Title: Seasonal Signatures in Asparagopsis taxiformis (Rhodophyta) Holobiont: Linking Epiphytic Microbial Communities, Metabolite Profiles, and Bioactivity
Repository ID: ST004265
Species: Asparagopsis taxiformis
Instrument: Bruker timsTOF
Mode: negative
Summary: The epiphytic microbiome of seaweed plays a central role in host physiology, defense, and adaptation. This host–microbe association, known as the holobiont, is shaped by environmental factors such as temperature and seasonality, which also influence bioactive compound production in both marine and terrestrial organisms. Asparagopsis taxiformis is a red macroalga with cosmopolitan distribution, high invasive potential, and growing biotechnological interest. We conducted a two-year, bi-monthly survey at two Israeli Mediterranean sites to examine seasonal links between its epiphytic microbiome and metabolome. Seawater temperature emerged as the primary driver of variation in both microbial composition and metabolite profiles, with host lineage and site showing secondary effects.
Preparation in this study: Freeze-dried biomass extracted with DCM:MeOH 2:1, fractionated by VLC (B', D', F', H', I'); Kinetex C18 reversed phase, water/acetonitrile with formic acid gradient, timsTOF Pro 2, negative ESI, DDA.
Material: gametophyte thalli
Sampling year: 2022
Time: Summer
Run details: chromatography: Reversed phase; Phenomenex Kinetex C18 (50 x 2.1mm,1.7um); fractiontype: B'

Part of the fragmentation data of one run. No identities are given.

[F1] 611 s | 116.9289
<peaks>
100.9261		39
116.9294		100
</peaks>

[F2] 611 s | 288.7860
<peaks>
126.9051		100
</peaks>

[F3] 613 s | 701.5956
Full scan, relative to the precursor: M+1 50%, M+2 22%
<peaks>
126.9049		30
264.9894		1
305.0023		3
312.2922		41
313.2962		9
437.2621		1
456.2699		4
476.2765		9
477.2765		3
496.2812		7
497.2762		3
516.2879		8
540.2695		2
641.5730		100
642.5767		40
643.5780		14
</peaks>

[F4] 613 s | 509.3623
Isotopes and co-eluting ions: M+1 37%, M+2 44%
<peaks>
126.9042		72
164.0381		91
193.0623		100
363.1851		89
</peaks>

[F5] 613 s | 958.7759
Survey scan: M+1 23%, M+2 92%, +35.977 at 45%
<peaks>
126.9051		100
288.7792		12
290.7768		2
</peaks>

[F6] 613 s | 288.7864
<peaks>
126.9046		100
</peaks>

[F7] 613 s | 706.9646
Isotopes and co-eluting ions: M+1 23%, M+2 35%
<peaks>
126.9049		100
</peaks>

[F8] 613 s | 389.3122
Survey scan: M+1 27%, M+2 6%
<peaks>
329.2863		100
</peaks>

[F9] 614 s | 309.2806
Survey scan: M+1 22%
<peaks>
236.0678		8
309.2794		100
</peaks>

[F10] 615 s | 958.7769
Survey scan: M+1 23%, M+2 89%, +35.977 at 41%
<peaks>
126.9052		100
288.7795		12
290.7763		2
</peaks>

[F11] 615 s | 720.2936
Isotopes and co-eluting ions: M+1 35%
<peaks>
126.9048		100
250.0062		12
284.2959		62
285.2986		12
312.2926		77
313.2820		12
313.2977		15
328.2857		92
</peaks>

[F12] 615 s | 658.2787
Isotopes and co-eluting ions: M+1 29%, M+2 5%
<peaks>
126.5598		13
126.9056		100
</peaks>

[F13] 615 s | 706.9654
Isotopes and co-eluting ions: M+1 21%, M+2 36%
<peaks>
126.9055		100
644.5745		12
646.5760		15
</peaks>

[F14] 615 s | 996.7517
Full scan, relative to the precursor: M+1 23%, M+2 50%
<peaks>
126.9053		100
196.8429		10
198.8398		6
288.7788		14
290.7749		4
</peaks>

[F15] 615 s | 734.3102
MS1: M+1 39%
<peaks>
118.9185		10
126.9045		57
282.2801		24
284.2958		100
285.2906		16
285.3008		7
310.2758		16
311.2785		8
317.2477		8
328.2862		62
329.2910		39
564.7185		8
672.6042		8
</peaks>

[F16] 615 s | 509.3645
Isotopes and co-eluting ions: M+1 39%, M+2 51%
<peaks>
126.9053		100
</peaks>

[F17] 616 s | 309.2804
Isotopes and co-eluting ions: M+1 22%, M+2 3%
<peaks>
309.2798		100
</peaks>

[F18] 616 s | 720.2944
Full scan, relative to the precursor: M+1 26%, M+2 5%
<peaks>
126.9047		100
282.2796		12
284.2967		61
285.2987		18
312.2899		44
313.2926		21
328.2856		27
329.2916		20
</peaks>

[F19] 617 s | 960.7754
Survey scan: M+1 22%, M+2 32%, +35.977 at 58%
<peaks>
126.9052		100
196.8407		1
288.7794		15
290.7763		4
</peaks>

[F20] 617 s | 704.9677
<peaks>
126.9054		100
254.2476		7
313.2979		6
642.5740		51
643.5728		56
644.5656		10
644.5844		13
645.5738		9
661.5775		6
</peaks>

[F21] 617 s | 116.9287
<peaks>
116.9280		100
</peaks>

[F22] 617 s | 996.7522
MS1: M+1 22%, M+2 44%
<peaks>
126.9052		100
196.8431		12
198.8398		7
200.8367		1
288.7791		16
290.7751		5
</peaks>

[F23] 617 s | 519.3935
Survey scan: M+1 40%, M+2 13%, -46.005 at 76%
<peaks>
473.3858		100
474.3886		42
475.3841		15
</peaks>

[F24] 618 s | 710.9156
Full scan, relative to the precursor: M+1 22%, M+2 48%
<peaks>
126.9057		100
255.2352		22
</peaks>

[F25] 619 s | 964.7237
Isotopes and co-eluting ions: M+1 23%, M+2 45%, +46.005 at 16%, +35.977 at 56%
<peaks>
126.9052		100
198.8401		1
288.7789		19
290.7757		8
</peaks>

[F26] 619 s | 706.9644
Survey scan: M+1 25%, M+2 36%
<peaks>
122.1947		7
126.9053		100
644.5906		9
</peaks>

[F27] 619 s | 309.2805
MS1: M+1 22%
<peaks>
309.2792		100
</peaks>

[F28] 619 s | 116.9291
<peaks>
116.9287		100
</peaks>

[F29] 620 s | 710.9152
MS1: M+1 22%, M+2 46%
<peaks>
126.9064		100
</peaks>

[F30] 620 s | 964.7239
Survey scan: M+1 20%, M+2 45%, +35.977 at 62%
<peaks>
126.9053		100
196.8443		2
198.8406		2
288.7793		23
290.7762		9
</peaks>

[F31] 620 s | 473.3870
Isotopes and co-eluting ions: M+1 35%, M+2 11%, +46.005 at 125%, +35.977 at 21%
<peaks>
457.3568		15
473.3871		100
</peaks>

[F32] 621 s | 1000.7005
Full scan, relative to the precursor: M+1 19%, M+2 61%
<peaks>
126.9052		100
196.8434		12
198.8407		9
200.8378		2
288.7794		22
290.7766		7
710.9171		1
</peaks>

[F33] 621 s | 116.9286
<peaks>
100.9254		50
116.9288		100
</peaks>

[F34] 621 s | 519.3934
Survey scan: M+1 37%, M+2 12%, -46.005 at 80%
<peaks>
459.3227		5
473.3860		100
474.3875		47
475.3885		12
</peaks>

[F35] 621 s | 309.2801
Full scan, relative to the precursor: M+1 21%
<peaks>
309.2804		100
</peaks>

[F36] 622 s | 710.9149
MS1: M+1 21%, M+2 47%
<peaks>
126.9058		100
</peaks>

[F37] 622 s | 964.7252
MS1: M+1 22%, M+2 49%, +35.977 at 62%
<peaks>
126.9052		100
196.8448		1
198.8398		1
288.7791		25
290.7767		8
</peaks>

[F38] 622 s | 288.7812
<peaks>
126.9053		100
</peaks>

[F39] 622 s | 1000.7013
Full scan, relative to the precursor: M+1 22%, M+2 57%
<peaks>
126.9052		100
196.8434		14
198.8412		11
200.8357		2
288.7793		24
290.7754		8
710.9197		1
</peaks>

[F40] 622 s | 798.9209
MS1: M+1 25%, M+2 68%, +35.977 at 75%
<peaks>
126.9051		100
288.7800		2
</peaks>

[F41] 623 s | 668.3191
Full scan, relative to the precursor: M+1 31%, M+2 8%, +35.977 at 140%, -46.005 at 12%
<peaks>
118.9176		37
126.9050		100
159.0639		31
312.2913		88
</peaks>

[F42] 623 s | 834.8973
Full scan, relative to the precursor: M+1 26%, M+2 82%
<peaks>
126.9053		100
196.8434		8
198.8401		5
288.7796		3
786.6735		2
787.6771		2
</peaks>

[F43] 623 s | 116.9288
<peaks>
100.9279		28
116.9287		100
</peaks>

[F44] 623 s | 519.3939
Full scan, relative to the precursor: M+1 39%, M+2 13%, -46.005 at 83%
<peaks>
161.0997		8
387.2764		5
457.3548		9
473.3856		100
474.3909		29
475.3914		12
</peaks>

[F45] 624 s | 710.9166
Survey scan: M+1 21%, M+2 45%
<peaks>
126.9058		100
635.4065		25
</peaks>

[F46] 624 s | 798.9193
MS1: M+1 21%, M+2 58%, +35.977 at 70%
<peaks>
126.9051		100
288.7787		2
</peaks>

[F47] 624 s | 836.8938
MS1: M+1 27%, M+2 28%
<peaks>
126.9051		100
196.8424		6
198.8403		4
288.7794		3
</peaks>

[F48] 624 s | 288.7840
<peaks>
126.9052		100
227.1990		12
</peaks>

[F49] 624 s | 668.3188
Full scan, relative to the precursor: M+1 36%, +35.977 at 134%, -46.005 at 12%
<peaks>
126.9056		100
312.2896		38
533.3494		33
613.3449		17
621.4899		19
624.5560		19
</peaks>

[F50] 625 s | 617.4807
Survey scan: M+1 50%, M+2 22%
<peaks>
126.9067		22
283.2655		8
363.1602		7
363.1866		64
364.1895		35
365.1819		7
531.3746		100
532.3764		35
533.3730		16
601.4512		70
602.4547		34
603.4378		8
617.4826		21
</peaks>

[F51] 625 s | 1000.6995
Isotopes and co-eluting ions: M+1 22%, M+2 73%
<peaks>
126.9052		100
196.8428		12
198.8406		8
200.8360		1
288.7793		26
290.7769		8
708.9109		1
710.9126		1
</peaks>

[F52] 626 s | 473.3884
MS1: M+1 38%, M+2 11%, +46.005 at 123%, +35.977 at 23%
<peaks>
143.1084		9
387.2810		11
388.2804		6
397.3128		6
457.3539		13
473.3870		100
</peaks>

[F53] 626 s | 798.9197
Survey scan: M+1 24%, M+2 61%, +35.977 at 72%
<peaks>
126.9053		100
288.7792		2
</peaks>

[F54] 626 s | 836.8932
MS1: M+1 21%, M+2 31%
<peaks>
126.9052		100
196.8431		8
198.8394		4
288.7807		2
290.7782		1
</peaks>

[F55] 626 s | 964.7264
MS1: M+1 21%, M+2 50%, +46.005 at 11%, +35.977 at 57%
<peaks>
126.9052		100
196.8434		2
288.7794		26
290.7758		10
</peaks>

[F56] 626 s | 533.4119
<peaks>
126.9053		3
219.0882		2
333.2476		1
457.3558		2
473.3858		100
474.2271		1
474.3901		38
474.4239		1
475.3878		7
485.8212		1
</peaks>

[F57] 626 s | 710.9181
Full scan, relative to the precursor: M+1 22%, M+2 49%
<peaks>
126.9048		100
</peaks>

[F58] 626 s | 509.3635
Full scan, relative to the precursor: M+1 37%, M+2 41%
<peaks>
363.1857		100
</peaks>

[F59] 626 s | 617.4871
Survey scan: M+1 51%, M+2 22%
<peaks>
126.9052		19
363.1861		76
364.1860		19
365.1855		6
531.3743		73
532.3740		38
533.3750		15
601.4514		100
602.4552		40
603.4504		16
617.4843		27
</peaks>

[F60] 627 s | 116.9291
<peaks>
100.9254		28
116.9285		100
</peaks>
